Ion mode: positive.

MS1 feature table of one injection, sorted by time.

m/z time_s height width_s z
125.966 742 1.0e1 4 -
141.966 742 4.2e1 4 -
117.960 742 1.3e1 4 -
110.023 744 2.9e1 28 -
128.953 744 1.5e1 8 -
130.007 744 1.2e1 3 -
112.523 745 2.7e1 7 -
184.988 745 3.6e1 7 -
145.958 745 1.2e1 4 -
154.993 746 1.1e1 5 -
141.961 747 3.9e1 4 -
158.963 747 4.0e1 9 -
101.513 747 8.1e0 5 -
335.238 749 1.5e1 4 -
128.957 750 1.6e1 9 -
143.049 750 8.1e0 3 -
102.020 750 6.9e0 5 -
480.288 750 1.4e1 4 -
115.970 751 2.9e1 24 -
117.965 752 1.1e1 12 -
282.902 752 8.1e0 4 -
113.021 752 2.6e1 10 -
112.519 752 2.2e1 4 -
137.970 752 9.1e0 5 -
125.972 752 8.3e0 5 -
114.019 753 9.1e0 10 -
224.984 753 6.1e0 4 -
158.965 753 4.5e1 10 -
165.985 753 1.3e1 8 -
130.013 754 1.1e1 6 -
130.973 754 1.1e1 5 -
182.966 754 3.5e1 13 -
143.964 754 3.0e1 8 -
145.955 754 1.7e1 8 -
113.969 755 3.7e1 36 -
101.075 755 1.5e1 8 -
167.988 756 6.5e0 4 -
291.882 756 6.1e0 4 -
100.017 757 1.8e1 20 -
112.520 757 1.8e1 6 -
101.018 757 7.1e0 7 -
100.960 757 6.1e0 6 -
130.976 759 1.1e1 5 -
130.011 759 1.4e1 9 -
113.021 760 2.3e1 15 -
101.013 760 6.1e0 3 -
113.018 760 1.9e1 12 -
110.524 760 6.1e0 6 -
182.966 761 3.1e1 9 -
140.996 762 2.6e1 4 -
241.876 762 1.9e1 6 -
142.989 762 1.2e1 4 -
145.951 763 1.6e1 4 -
571.415 763 1.0e1 6 -
154.967 764 1.2e1 3 -
114.016 765 8.3e0 3 -
178.991 765 8.1e0 4 -
126.967 765 6.6e0 6 -
143.963 765 3.7e1 8 -
158.961 765 2.9e1 5 -
186.970 766 3.3e1 9 -
101.509 767 1.2e1 2 -
101.017 767 8.7e0 4 -
142.993 768 1.7e1 7 -
130.974 768 9.1e0 3 -
115.971 769 2.6e1 11 -
128.952 769 1.6e1 3 -
169.984 770 8.1e0 2 -
223.989 770 1.5e1 5 -
114.021 770 9.0e0 11 -
178.996 770 8.1e0 6 -
158.966 771 2.8e1 5 -
243.884 771 2.1e1 7 -
137.962 771 1.2e1 5 -
101.514 771 6.7e0 5 -
256.906 772 1.2e1 2 -
100.020 773 1.5e1 6 -
113.018 774 2.4e1 10 -
117.964 774 1.6e1 6 -
184.987 774 5.5e1 25 -
158.007 775 1.9e1 5 -
149.026 775 9.1e0 7 -
186.983 775 2.6e1 4 -
165.991 775 2.4e1 4 -
140.998 776 3.2e1 18 -
141.955 776 2.1e1 4 -
195.993 777 8.1e0 5 -
101.014 778 8.8e0 4 -
112.521 779 3.3e1 9 -
243.878 780 2.2e1 4 -
223.986 780 1.7e1 6 -
145.958 780 1.7e1 8 -
153.959 780 9.9e0 5 -
142.999 781 1.0e1 5 -
159.968 781 6.1e0 4 -
137.961 781 1.1e1 4 -
182.963 782 2.7e1 5 -
509.261 782 1.9e1 5 -
117.964 782 1.9e1 3 -
465.201 782 1.0e1 4 -
145.953 783 1.9e1 5 -
149.989 783 6.1e0 4 -
100.016 783 1.7e1 3 -
101.077 784 2.0e1 5 -
338.268 784 1.1e1 5 -
171.144 784 7.2e0 4 -
101.973 784 6.1e0 4 -
223.984 785 2.0e1 7 -
182.969 785 3.3e1 4 -
141.984 785 3.2e1 5 -
158.968 785 2.9e1 4 -
113.965 785 2.1e1 3 -
243.882 786 3.0e1 6 -
101.513 787 1.1e1 16 -
100.018 787 1.4e1 2 -
101.014 787 1.2e1 4 -
114.025 788 1.1e1 4 -
545.337 788 7.1e0 4 -
130.016 788 7.1e0 3 -
110.020 789 2.4e1 9 -
137.969 789 1.3e1 3 -
114.020 789 6.1e0 8 -
417.225 790 7.1e0 3 -
112.974 790 7.1e0 4 -
139.994 790 5.6e1 6 -
100.020 791 1.2e1 8 -
154.968 792 1.7e1 7 -
112.964 792 1.4e1 5 -
158.005 794 1.6e1 15 -
101.077 794 1.8e1 19 -
140.999 795 4.1e1 16 -
165.988 795 1.7e1 5 -
113.972 795 2.6e1 7 -
145.955 796 2.5e1 6 -
143.963 797 5.3e1 30 -
158.965 797 3.5e1 13 -
142.989 797 1.9e1 13 -
243.881 798 2.7e1 8 -
144.985 798 9.7e0 5 -
115.966 798 2.3e1 6 -
142.995 798 1.4e1 5 -
114.020 798 9.1e0 3 -
102.041 798 7.1e0 4 -
149.026 798 6.1e0 6 -
101.015 800 1.2e1 3 -
154.974 801 1.5e1 6 -
245.879 801 1.2e1 4 -
313.897 801 1.0e1 3 -
140.960 801 9.1e0 4 -
128.954 801 6.7e0 5 -
337.257 802 3.3e1 3 -
256.907 802 1.3e1 5 -
571.413 802 9.1e0 6 -
158.002 802 1.6e1 7 -
243.882 803 2.9e1 3 -
186.982 803 2.6e1 5 -
113.020 803 3.1e1 27 -
223.987 803 2.2e1 10 -
113.969 803 2.2e1 5 -
140.996 804 3.6e1 10 -
112.522 804 3.1e1 19 -
110.523 804 6.1e0 7 -
100.019 805 1.2e1 4 -
111.525 806 5.8e1 58 -
159.973 806 7.1e0 6 -
143.967 806 5.0e1 4 -
115.970 806 2.8e1 32 -
137.967 806 1.2e1 5 -
537.153 807 1.7e1 3 -
290.602 807 1.2e1 5 -
186.980 807 3.3e1 10 -
101.513 807 1.2e1 9 -
245.874 807 1.0e1 4 -
110.023 808 2.8e1 17 -
142.993 808 1.9e1 7 -
101.074 808 1.5e1 3 -
183.964 808 8.1e0 2 -
243.881 809 3.0e1 3 -
100.959 809 7.1e0 4 -
572.445 809 7.1e0 6 -
137.964 810 1.1e1 5 -
182.964 810 3.7e1 6 -
270.091 810 2.4e1 6 -
337.255 810 2.3e1 5 -
457.189 810 6.1e0 4 -
243.885 811 2.7e1 4 -
165.992 811 2.1e1 6 -
309.190 811 6.1e0 5 -
117.967 812 1.0e1 7 -
483.253 812 3.7e1 4 -
140.998 812 3.5e1 3 -
113.968 812 1.9e1 3 -
167.985 813 1.0e1 3 -
524.486 813 8.1e0 4 -
102.513 814 6.1e0 3 -
154.992 814 9.5e0 3 -
466.231 815 2.5e1 5 -
130.968 815 9.1e0 5 -
607.128 815 7.1e0 3 -
302.969 815 3.5e1 8 -
